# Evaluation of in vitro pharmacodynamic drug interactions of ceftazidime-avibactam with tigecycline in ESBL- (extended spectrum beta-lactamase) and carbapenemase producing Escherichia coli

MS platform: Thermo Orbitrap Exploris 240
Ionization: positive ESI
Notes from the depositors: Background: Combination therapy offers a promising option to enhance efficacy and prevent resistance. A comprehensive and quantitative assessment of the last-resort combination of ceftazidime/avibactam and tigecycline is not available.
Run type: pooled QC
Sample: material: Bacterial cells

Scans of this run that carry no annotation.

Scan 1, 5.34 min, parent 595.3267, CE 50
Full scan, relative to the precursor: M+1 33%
```
(89.952, 28)
(101.138, 28)
(122.483, 28)
(180.335, 31)
(208.422, 30)
(228.405, 100)
(228.435, 69)
(297.982, 31)
```

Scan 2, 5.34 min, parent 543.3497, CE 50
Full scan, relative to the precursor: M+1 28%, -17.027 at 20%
```
(64.928, 32)
(70.065, 100)
(86.096, 55)
(209.129, 60)
(226.155, 88)
```

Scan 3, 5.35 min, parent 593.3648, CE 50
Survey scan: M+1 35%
```
(91.054, 58)
(120.081, 58)
(259.145, 89)
(276.171, 100)
(280.096, 54)
```

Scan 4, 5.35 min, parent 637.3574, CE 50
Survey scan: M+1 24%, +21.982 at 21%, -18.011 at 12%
```
(70.065, 100)
(72.081, 69)
(86.096, 72)
(172.116, 50)
(189.120, 35)
(213.122, 43)
(281.753, 36)
```

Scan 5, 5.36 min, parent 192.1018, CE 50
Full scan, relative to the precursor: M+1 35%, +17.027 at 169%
```
(79.054, 12)
(91.054, 14)
(103.054, 12)
(105.070, 56)
(118.065, 9)
(129.069, 17)
(146.096, 64)
(192.102, 100)
```

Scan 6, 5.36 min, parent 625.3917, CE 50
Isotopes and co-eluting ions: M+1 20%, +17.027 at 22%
```
(70.065, 100)
(113.957, 28)
(117.893, 31)
(213.124, 40)
(460.821, 37)
```

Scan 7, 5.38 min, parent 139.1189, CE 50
```
(47.053, 12)
(74.087, 19)
(92.110, 100)
```

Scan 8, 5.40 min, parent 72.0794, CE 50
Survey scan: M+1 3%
```
(55.054, 100)
(57.057, 14)
(72.081, 93)
```

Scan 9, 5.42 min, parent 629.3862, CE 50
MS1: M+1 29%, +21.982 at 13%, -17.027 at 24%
```
(70.065, 60)
(79.607, 11)
(112.084, 10)
(169.134, 16)
(228.408, 100)
(228.439, 29)
```

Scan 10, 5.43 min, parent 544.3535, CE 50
```
(70.065, 63)
(72.081, 47)
(84.081, 29)
(125.071, 44)
(127.086, 59)
(136.182, 26)
(194.875, 30)
(209.129, 45)
(210.130, 30)
(211.145, 85)
(226.155, 56)
(227.157, 39)
(228.171, 100)
(370.899, 26)
```

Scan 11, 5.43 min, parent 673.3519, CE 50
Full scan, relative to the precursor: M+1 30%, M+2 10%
```
(94.761, 14)
(111.737, 10)
(142.446, 10)
(228.396, 29)
(228.428, 100)
(265.941, 10)
(412.979, 11)
```

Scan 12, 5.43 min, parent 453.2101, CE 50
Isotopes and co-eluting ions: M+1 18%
```
(72.060, 40)
(197.995, 35)
(249.149, 38)
(453.214, 100)
```

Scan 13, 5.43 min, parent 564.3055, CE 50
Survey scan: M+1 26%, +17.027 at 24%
```
(70.065, 40)
(142.477, 13)
(161.229, 12)
(228.377, 12)
(228.417, 100)
(228.466, 15)
(228.523, 14)
(258.620, 17)
```

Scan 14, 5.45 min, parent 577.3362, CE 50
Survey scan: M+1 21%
```
(70.065, 39)
(100.987, 36)
(144.997, 38)
(211.144, 100)
(228.170, 58)
(321.911, 34)
```

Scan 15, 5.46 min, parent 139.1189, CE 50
```
(44.048, 4)
(47.053, 12)
(74.086, 18)
(92.110, 100)
```

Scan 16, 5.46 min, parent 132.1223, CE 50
```
(44.049, 8)
(69.070, 13)
(86.096, 100)
```

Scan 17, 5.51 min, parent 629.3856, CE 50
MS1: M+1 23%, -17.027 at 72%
```
(70.065, 100)
(109.859, 31)
(155.119, 31)
(517.345, 35)
```

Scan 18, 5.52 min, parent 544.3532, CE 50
```
(70.065, 88)
(86.096, 100)
(105.116, 54)
(190.081, 71)
(209.128, 66)
(210.132, 64)
(226.156, 98)
(286.984, 61)
(291.089, 59)
(402.853, 69)
(533.742, 62)
```

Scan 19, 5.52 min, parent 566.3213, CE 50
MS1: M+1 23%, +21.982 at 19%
```
(62.833, 9)
(72.081, 22)
(75.081, 10)
(86.097, 11)
(100.766, 11)
(161.629, 9)
(162.541, 10)
(228.396, 31)
(228.428, 100)
```

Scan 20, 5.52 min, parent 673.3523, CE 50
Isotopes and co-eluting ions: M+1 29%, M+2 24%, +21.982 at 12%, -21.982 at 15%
```
(129.728, 36)
(176.217, 28)
(190.410, 31)
(228.401, 100)
(228.433, 56)
(644.058, 34)
```

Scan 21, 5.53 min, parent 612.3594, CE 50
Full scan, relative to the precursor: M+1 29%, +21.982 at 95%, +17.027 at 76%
```
(70.065, 72)
(72.081, 65)
(73.897, 32)
(86.096, 50)
(159.113, 100)
(209.127, 39)
(226.155, 38)
(400.389, 28)
```

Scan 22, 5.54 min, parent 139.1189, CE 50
```
(47.053, 11)
(74.087, 16)
(92.110, 100)
```

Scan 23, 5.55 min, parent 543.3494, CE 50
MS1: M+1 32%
```
(70.065, 30)
(75.651, 9)
(86.096, 9)
(93.718, 10)
(100.547, 9)
(228.404, 100)
(228.436, 57)
```

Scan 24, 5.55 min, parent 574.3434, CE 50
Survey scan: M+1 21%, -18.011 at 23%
```
(70.065, 100)
(84.080, 41)
(129.117, 33)
(209.128, 66)
(226.156, 34)
(310.170, 37)
(312.281, 35)
(438.027, 32)
```

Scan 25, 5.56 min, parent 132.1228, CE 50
```
(44.049, 10)
(69.070, 13)
(86.096, 100)
```

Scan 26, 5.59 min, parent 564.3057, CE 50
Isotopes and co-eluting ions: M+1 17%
```
(70.065, 100)
(94.085, 61)
(289.036, 75)
(355.064, 69)
```

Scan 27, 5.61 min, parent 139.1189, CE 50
```
(47.053, 13)
(74.087, 17)
(92.110, 100)
```

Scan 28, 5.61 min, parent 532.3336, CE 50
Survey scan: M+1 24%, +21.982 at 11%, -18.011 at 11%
```
(63.762, 10)
(70.065, 29)
(72.081, 11)
(224.714, 11)
(228.410, 100)
(228.441, 13)
(237.368, 15)
(298.407, 11)
```

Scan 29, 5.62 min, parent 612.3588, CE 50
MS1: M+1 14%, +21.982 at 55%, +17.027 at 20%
```
(70.065, 100)
(72.081, 42)
(86.096, 52)
(159.113, 39)
(243.892, 37)
(295.168, 39)
(483.316, 36)
```

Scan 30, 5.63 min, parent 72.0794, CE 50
```
(55.054, 95)
(57.057, 13)
(72.081, 100)
```

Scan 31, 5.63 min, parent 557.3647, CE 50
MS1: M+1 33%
```
(70.065, 100)
(86.097, 24)
(112.912, 23)
(118.086, 27)
```

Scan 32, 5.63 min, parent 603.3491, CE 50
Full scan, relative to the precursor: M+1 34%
```
(70.065, 100)
(98.860, 37)
(209.128, 73)
(226.156, 37)
(263.762, 39)
```

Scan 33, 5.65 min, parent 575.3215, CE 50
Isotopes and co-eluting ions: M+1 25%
```
(70.065, 13)
(82.273, 11)
(209.129, 13)
(228.409, 100)
(228.440, 18)
(273.254, 9)
```

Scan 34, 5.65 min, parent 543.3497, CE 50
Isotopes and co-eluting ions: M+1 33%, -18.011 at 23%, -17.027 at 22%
```
(70.065, 100)
(80.020, 70)
(92.042, 62)
(238.262, 68)
(436.908, 67)
(438.179, 75)
(444.839, 63)
```

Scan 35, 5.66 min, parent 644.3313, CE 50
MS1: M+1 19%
```
(77.805, 15)
(84.583, 12)
(106.828, 13)
(138.758, 12)
(173.129, 31)
(228.418, 100)
(240.860, 12)
(367.705, 15)
```

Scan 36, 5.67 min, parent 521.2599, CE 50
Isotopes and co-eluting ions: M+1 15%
```
(86.097, 100)
(228.291, 27)
(312.766, 30)
(434.406, 31)
```

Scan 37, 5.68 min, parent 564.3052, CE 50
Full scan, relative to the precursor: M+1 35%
```
(70.065, 100)
(72.081, 44)
(93.076, 30)
(116.070, 51)
(143.146, 30)
(173.130, 36)
(210.884, 28)
(215.140, 43)
(261.216, 28)
(282.014, 30)
(365.978, 29)
(487.802, 27)
```

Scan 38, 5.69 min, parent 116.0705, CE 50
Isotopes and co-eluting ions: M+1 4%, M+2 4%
```
(70.065, 100)
(116.071, 20)
```

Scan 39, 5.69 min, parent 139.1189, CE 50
```
(44.049, 4)
(47.053, 10)
(70.065, 5)
(74.087, 10)
(92.110, 100)
(139.122, 5)
```

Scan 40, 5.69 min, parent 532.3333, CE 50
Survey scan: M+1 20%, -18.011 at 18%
```
(70.065, 100)
(116.132, 50)
(130.010, 46)
(354.307, 55)
```

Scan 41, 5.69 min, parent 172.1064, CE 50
```
(83.079, 7)
(108.565, 8)
(109.075, 12)
(126.101, 100)
```

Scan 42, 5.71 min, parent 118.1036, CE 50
```
(58.065, 50)
(59.073, 100)
```

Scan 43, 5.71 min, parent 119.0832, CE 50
```
(58.065, 35)
(59.069, 49)
(59.073, 68)
(60.076, 100)
```

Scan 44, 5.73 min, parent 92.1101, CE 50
```
(44.049, 32)
(47.053, 100)
(74.087, 61)
(92.110, 81)
```

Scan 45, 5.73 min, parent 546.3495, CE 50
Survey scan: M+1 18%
```
(70.065, 62)
(72.690, 22)
(86.097, 26)
(113.663, 25)
(170.560, 24)
(228.344, 25)
(228.401, 100)
(228.446, 42)
(509.844, 24)
```

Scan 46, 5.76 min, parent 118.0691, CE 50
```
(58.065, 49)
(59.073, 100)
```

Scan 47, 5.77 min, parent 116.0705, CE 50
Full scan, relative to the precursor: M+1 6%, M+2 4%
```
(70.065, 100)
(116.071, 23)
```

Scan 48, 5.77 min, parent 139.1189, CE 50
```
(47.053, 12)
(70.065, 8)
(74.087, 15)
(92.110, 100)
(139.121, 8)
```

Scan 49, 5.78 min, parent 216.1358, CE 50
```
(70.065, 100)
(71.068, 60)
```

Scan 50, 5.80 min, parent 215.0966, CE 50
```
(70.065, 100)
```

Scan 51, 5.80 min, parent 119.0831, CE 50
```
(58.065, 36)
(59.068, 46)
(59.073, 72)
(60.076, 100)
```

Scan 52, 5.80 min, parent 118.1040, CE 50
```
(58.065, 45)
(59.073, 100)
```

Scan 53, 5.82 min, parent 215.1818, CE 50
```
(70.065, 100)
```

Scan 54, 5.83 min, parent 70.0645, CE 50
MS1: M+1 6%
```
(41.038, 1)
(43.054, 1)
(68.049, 1)
(70.065, 100)
```

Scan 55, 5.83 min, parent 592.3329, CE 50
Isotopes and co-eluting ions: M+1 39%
```
(70.065, 100)
(81.036, 22)
(180.082, 22)
(251.150, 29)
(498.479, 23)
```

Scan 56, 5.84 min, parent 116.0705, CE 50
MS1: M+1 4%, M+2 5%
```
(70.065, 100)
(116.071, 19)
```

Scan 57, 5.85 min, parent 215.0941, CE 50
```
(70.065, 100)
```

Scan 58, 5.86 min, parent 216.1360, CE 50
```
(70.065, 100)
(71.068, 57)
```

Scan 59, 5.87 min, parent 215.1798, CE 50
```
(70.065, 100)
```

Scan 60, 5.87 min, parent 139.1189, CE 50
```
(41.987, 6)
(47.053, 18)
(47.068, 7)
(63.038, 6)
(70.065, 11)
(74.087, 16)
(92.110, 100)
(139.122, 7)
```
